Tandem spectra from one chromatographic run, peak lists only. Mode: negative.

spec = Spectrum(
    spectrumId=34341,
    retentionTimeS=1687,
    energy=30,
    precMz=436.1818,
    mz_array=np.array([61.988, 133.686, 103.445, 52.487, 78.276, 200.246, 85.489]),
    intensity_array=np.array([100, 26, 25, 24, 22, 22, 22])
)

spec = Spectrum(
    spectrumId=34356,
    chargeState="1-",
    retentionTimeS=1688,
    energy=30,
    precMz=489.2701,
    mz_array=np.array([59.014, 100.934, 61.988, 158.976, 459.137, 87.009]),
    intensity_array=np.array([100, 74, 53, 53, 49, 48])
)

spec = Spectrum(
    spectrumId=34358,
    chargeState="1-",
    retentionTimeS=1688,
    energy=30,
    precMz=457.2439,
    mz_array=np.array([59.014, 61.988, 217.003, 241.806, 358.669, 409.854, 300.162, 57.083]),
    intensity_array=np.array([100, 72, 55, 41, 41, 38, 35, 35])
)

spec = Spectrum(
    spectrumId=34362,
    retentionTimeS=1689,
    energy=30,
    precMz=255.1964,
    mz_array=np.array([255.197, 87.009]),
    intensity_array=np.array([100, 8])
)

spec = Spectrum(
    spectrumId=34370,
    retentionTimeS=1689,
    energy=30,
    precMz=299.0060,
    mz_array=np.array([217.002, 59.014, 113.061]),
    intensity_array=np.array([100, 26, 18])
)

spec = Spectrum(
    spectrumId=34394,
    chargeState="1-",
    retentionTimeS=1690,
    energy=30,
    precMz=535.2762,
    mz_array=np.array([100.934, 341.853, 61.988, 117.777, 187.287, 106.657]),
    intensity_array=np.array([100, 82, 78, 63, 62, 60])
)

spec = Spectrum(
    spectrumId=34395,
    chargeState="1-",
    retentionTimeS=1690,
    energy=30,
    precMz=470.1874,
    mz_array=np.array([61.988, 125.560, 103.574, 67.882]),
    intensity_array=np.array([100, 20, 20, 18])
)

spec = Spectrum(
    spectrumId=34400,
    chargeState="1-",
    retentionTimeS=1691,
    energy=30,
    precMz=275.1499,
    mz_array=np.array([275.147, 59.014, 67.055, 262.179, 206.844]),
    intensity_array=np.array([100, 73, 43, 40, 39])
)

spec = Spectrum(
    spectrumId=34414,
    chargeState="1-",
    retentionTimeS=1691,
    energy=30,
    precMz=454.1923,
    mz_array=np.array([61.988, 284.640]),
    intensity_array=np.array([100, 19])
)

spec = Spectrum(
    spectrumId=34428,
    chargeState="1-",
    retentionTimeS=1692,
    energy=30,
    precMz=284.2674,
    mz_array=np.array([284.267, 87.009, 87.084, 258.912]),
    intensity_array=np.array([100, 13, 10, 9])
)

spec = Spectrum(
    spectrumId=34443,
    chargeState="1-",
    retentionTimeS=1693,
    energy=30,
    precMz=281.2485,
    mz_array=np.array([281.249, 281.183, 281.330, 281.141]),
    intensity_array=np.array([100, 1, 1, 1])
)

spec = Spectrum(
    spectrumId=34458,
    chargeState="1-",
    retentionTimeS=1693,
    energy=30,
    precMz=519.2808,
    mz_array=np.array([59.014, 65.988, 163.202, 374.680, 99.886]),
    intensity_array=np.array([100, 74, 70, 67, 64])
)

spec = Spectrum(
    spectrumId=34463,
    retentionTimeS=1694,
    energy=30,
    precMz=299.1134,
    mz_array=np.array([217.002, 59.014, 152.025, 91.905]),
    intensity_array=np.array([100, 19, 10, 9])
)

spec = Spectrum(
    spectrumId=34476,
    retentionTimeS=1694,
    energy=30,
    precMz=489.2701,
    mz_array=np.array([59.014, 61.988, 87.009, 335.002, 191.176, 124.092]),
    intensity_array=np.array([100, 68, 68, 64, 56, 52])
)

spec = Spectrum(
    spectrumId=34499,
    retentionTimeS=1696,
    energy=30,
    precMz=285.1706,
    mz_array=np.array([59.014, 285.173, 50.404]),
    intensity_array=np.array([100, 68, 39])
)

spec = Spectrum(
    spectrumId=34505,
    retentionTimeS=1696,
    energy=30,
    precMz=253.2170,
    mz_array=np.array([253.216, 209.155, 133.164, 55.981, 150.036]),
    intensity_array=np.array([100, 43, 15, 12, 12])
)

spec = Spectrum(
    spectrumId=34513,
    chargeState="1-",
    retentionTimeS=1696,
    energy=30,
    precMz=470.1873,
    mz_array=np.array([61.988, 266.929, 79.721, 157.120]),
    intensity_array=np.array([100, 23, 23, 21])
)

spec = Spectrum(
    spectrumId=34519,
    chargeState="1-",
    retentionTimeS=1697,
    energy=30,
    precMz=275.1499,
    mz_array=np.array([275.152, 59.014, 67.035, 82.006]),
    intensity_array=np.array([100, 92, 31, 31])
)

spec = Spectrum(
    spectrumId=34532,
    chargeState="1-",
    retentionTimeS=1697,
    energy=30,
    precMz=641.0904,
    mz_array=np.array([94.997, 158.977, 100.934, 128.639, 82.656]),
    intensity_array=np.array([100, 41, 37, 33, 30])
)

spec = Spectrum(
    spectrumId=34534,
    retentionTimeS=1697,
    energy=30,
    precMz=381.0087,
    mz_array=np.array([217.003, 61.988, 226.607, 361.500, 253.381, 364.214, 50.354, 50.857]),
    intensity_array=np.array([100, 31, 24, 23, 21, 20, 19, 18])
)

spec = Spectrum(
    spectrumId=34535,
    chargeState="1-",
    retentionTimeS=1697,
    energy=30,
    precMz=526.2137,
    mz_array=np.array([61.988, 415.468, 79.044, 374.690]),
    intensity_array=np.array([100, 28, 26, 25])
)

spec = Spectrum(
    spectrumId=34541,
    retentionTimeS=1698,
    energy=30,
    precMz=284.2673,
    mz_array=np.array([284.267, 146.386, 90.925, 59.158]),
    intensity_array=np.array([100, 10, 10, 9])
)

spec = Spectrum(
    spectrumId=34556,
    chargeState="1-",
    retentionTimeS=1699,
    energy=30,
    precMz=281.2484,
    mz_array=np.array([281.249, 281.184, 281.330, 281.141]),
    intensity_array=np.array([100, 1, 1, 1])
)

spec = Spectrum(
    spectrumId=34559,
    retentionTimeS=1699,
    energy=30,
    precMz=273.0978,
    mz_array=np.array([213.077, 59.014, 273.100, 87.009, 138.046]),
    intensity_array=np.array([100, 90, 61, 41, 24])
)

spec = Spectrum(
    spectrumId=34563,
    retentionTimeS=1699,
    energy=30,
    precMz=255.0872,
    mz_array=np.array([245.995]),
    intensity_array=np.array([100])
)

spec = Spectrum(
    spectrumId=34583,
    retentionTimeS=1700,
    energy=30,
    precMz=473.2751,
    mz_array=np.array([59.014, 54.922, 359.906, 89.064]),
    intensity_array=np.array([100, 36, 34, 33])
)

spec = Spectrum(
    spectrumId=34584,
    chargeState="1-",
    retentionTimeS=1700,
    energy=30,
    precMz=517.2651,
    mz_array=np.array([59.014, 61.988, 100.934, 171.014, 87.008, 60.906, 99.090, 101.032]),
    intensity_array=np.array([100, 89, 82, 76, 74, 73, 72, 69])
)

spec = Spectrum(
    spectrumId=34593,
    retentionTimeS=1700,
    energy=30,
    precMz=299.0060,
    mz_array=np.array([217.003, 59.014, 113.061, 156.956, 242.121, 185.084, 261.025, 237.187, 217.750]),
    intensity_array=np.array([100, 31, 9, 9, 9, 9, 8, 8, 8])
)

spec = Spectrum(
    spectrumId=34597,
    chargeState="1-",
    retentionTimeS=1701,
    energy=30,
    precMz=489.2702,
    mz_array=np.array([61.988, 100.934, 143.072, 59.014, 87.009, 134.042]),
    intensity_array=np.array([100, 85, 80, 72, 68, 58])
)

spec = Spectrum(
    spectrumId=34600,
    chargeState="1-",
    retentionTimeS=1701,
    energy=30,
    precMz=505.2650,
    mz_array=np.array([61.988, 100.934, 158.975, 348.260, 391.924, 67.017, 265.946]),
    intensity_array=np.array([100, 68, 59, 55, 53, 48, 47])
)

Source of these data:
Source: Caenorhabditis elegans
Mass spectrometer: Thermo Orbitrap ID-X Tribrid
Sample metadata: genotype: osm-8(dr170) ptr-23(dr180) double mutant; medium: NGM plates with OP50, 51 mM NaCl; material: whole worms (day 1 adults); time: day 1 adult; method: negative mode lipidomics, C18; chromatography: Reversed phase; Thermo Accucore Vanquish C18+ UHPLC (100 x 2.1mm, 1.5um)
Title: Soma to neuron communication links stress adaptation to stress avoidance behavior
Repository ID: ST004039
